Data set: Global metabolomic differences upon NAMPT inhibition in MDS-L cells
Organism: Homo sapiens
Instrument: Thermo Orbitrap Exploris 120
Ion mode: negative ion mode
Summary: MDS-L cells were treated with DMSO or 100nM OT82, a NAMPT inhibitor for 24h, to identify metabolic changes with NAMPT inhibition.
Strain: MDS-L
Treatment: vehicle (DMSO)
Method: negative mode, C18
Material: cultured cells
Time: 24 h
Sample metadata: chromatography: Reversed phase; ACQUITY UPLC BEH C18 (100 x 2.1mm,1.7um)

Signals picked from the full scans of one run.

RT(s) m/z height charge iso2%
42 654.931 4.4e5 - -
42 424.916 4.3e5 - -
42 424.897 4.0e5 - -
42 758.981 4.0e5 - -
42 676.895 4.0e5 - -
43 373.010 1.3e7 1 -
43 282.958 4.6e6 1 -
43 430.969 4.4e6 - -
43 608.991 2.8e6 1 27
43 594.975 2.1e6 1 32
43 528.967 1.2e6 - -
43 380.935 5.6e5 - -
43 772.914 4.4e5 - -
43 528.947 4.3e5 - -
43 78.959 1.7e6 - -
43 200.955 9.5e5 - -
43 246.960 9.0e5 - -
43 610.970 8.2e5 - -
43 426.982 4.3e5 - -
43 618.936 4.2e5 - -
43 536.933 4.1e5 - -
44 690.911 6.4e5 - -
44 78.959 1.4e6 - -
44 772.997 5.5e5 - -
44 468.946 4.8e5 - -
45 714.955 8.6e5 - -
45 550.949 7.1e5 - -
45 608.908 6.4e5 1 -
45 700.940 4.2e5 - -
46 320.971 7.5e5 - -
46 402.974 7.3e5 - -
46 796.958 5.3e5 - -
47 305.023 3.4e7 1 -
47 387.026 3.2e7 1 2
47 469.029 2.1e7 1 -
47 551.032 1.4e7 1 4
47 633.035 7.5e6 1 5
47 715.039 3.9e6 1 -
47 567.006 2.4e6 - -
47 701.023 2.2e6 1 -
47 470.987 1.1e6 - -
47 455.014 8.8e6 1 -
47 537.017 5.7e6 - -
47 619.020 3.5e6 1 5
47 649.010 1.7e6 - -
47 523.001 1.3e6 1 -
47 605.004 8.2e5 - -
47 731.013 8.2e5 1 -
47 634.994 8.0e5 - -
47 783.026 7.1e5 - -
47 248.997 6.5e5 - -
47 687.007 5.9e5 - -
48 112.986 2.1e6 - -
48 345.016 4.9e6 1 -
48 427.019 3.8e6 - -
48 331.000 1.5e6 - -
48 413.003 1.5e6 1 -
48 649.989 5.9e5 - -
48 509.022 2.1e6 - -
48 560.978 1.2e6 - -
48 113.022 9.4e5 - -
48 591.025 8.4e5 1 -
48 84.991 6.4e5 - -
48 442.993 6.4e5 - -
48 614.986 5.6e5 - -
48 532.983 4.8e5 - -
48 495.006 1.0e6 - -
48 166.994 7.0e5 - -
48 696.989 5.6e5 - -
48 680.958 4.6e5 - -
49 181.009 3.3e6 1 -
49 538.020 8.5e5 - -
49 396.972 7.1e5 1 -
49 888.990 4.9e5 - -
49 263.012 2.9e6 1 -
49 410.987 2.0e6 - -
49 212.090 1.1e6 - -
49 797.041 9.8e5 1 -
49 130.087 7.9e5 - -
49 762.961 5.2e5 - -
49 661.970 4.8e5 - -
49 716.997 4.6e5 - -
49 926.967 4.6e5 - -
49 627.976 4.4e5 - -
49 750.980 4.3e5 - -
49 428.022 4.3e5 - -
49 141.017 9.9e7 1 1
49 223.020 1.4e7 1 -
49 99.006 4.3e6 - -
49 739.000 1.6e6 1 -
49 821.003 1.2e6 - -
49 697.998 5.4e5 - -
49 754.974 4.4e5 - -
49 524.996 4.1e5 - -
50 485.003 2.5e6 1 -
50 656.997 2.0e6 1 -
50 320.997 1.2e6 1 -
50 552.991 9.4e5 - -
50 903.006 7.9e5 1 -
50 806.987 7.2e5 1 -
50 471.034 5.3e5 - -
50 731.992 5.2e5 - -
50 388.984 8.4e5 - -
50 78.919 7.7e5 - -
50 709.979 6.0e5 - -
50 615.995 5.5e5 2 -
50 836.976 4.6e5 - -
50 574.994 2.5e6 1 -
50 492.990 1.9e6 1 -
50 126.965 1.1e6 - -
50 724.984 9.4e5 1 -
50 590.968 6.4e5 1 -
50 844.964 4.9e5 - -
50 879.045 4.4e5 - -
50 778.992 4.0e5 - -
50 403.000 2.2e6 1 -
50 642.981 1.1e6 - -
50 478.975 8.4e5 - -
50 672.971 5.9e5 - -
50 668.977 4.4e5 - -
51 865.029 4.5e5 - -
52 508.964 4.9e5 - -
52 360.989 4.5e5 - -
52 156.991 8.2e5 1 9
53 328.984 8.4e5 1 -
53 246.981 1.1e6 1 -
53 232.966 4.5e5 1 -
53 314.969 4.4e5 - -
54 204.971 4.5e5 - -
55 130.087 6.3e5 1 -
70 83.025 5.7e5 - -
71 217.003 8.4e5 - -
73 126.965 8.8e5 - -
105 241.083 4.2e5 1 -
105 234.976 1.5e6 1 7
105 235.974 1.3e6 1 2
106 261.134 4.2e5 - -
107 236.971 5.7e5 - -
107 168.989 2.5e6 - -
107 212.979 1.2e6 - -
107 353.049 1.0e6 1 -
107 333.091 5.2e6 1 4
107 192.049 4.2e6 - -
107 289.102 1.2e6 1 -
107 215.129 5.0e5 1 -
108 221.082 1.1e6 1 -
108 214.145 9.7e5 1 -
108 241.072 6.5e5 2 -
108 417.213 4.3e5 1 -
109 374.221 4.2e5 - -
109 248.080 4.3e6 2 -
109 487.306 4.4e5 1 32
109 149.061 9.0e5 1 -
109 171.103 7.5e5 1 -
109 255.088 6.3e5 2 -
109 268.983 4.1e5 - -
110 161.046 1.2e6 1 7
110 187.134 1.1e6 1 -
110 431.229 8.7e5 1 -
110 179.056 8.2e5 - -
110 229.145 6.5e5 1 -
110 185.118 6.0e5 1 -
110 228.160 1.1e6 1 -
110 285.134 4.3e5 1 -
110 103.040 5.0e5 - -
110 318.980 1.0e6 - -
110 362.970 9.9e5 - -
110 315.181 4.9e5 1 -
111 331.140 6.3e5 1 -
111 329.161 4.3e5 1 -
111 299.044 1.8e6 1 12
111 447.134 1.8e6 1 -
111 271.119 4.0e5 1 -
111 243.160 2.2e6 1 -
111 241.074 1.6e6 1 -
111 300.098 6.1e5 1 -
111 317.161 4.3e5 1 -
112 239.078 2.4e7 - -
112 242.176 2.3e7 1 -
112 240.077 2.5e6 1 6
112 412.966 1.7e6 1 -
112 368.976 1.1e6 - -
112 310.164 4.9e5 - -
112 482.261 4.7e5 1 -
112 117.929 4.2e5 - -
112 299.099 7.9e6 1 7
112 285.083 6.9e6 1 2
112 286.083 6.3e5 1 -
112 201.150 5.2e5 1 -
112 253.145 5.5e5 1 -
112 240.081 1.7e6 - -
112 277.051 1.6e6 1 7
113 221.067 8.2e5 1 -
113 443.141 5.5e5 - -
113 275.054 4.0e6 - -
113 287.080 4.8e5 - -
114 129.092 6.7e5 1 -
114 78.919 5.9e5 - -
114 257.176 4.7e5 1 -
115 307.159 1.1e6 1 19
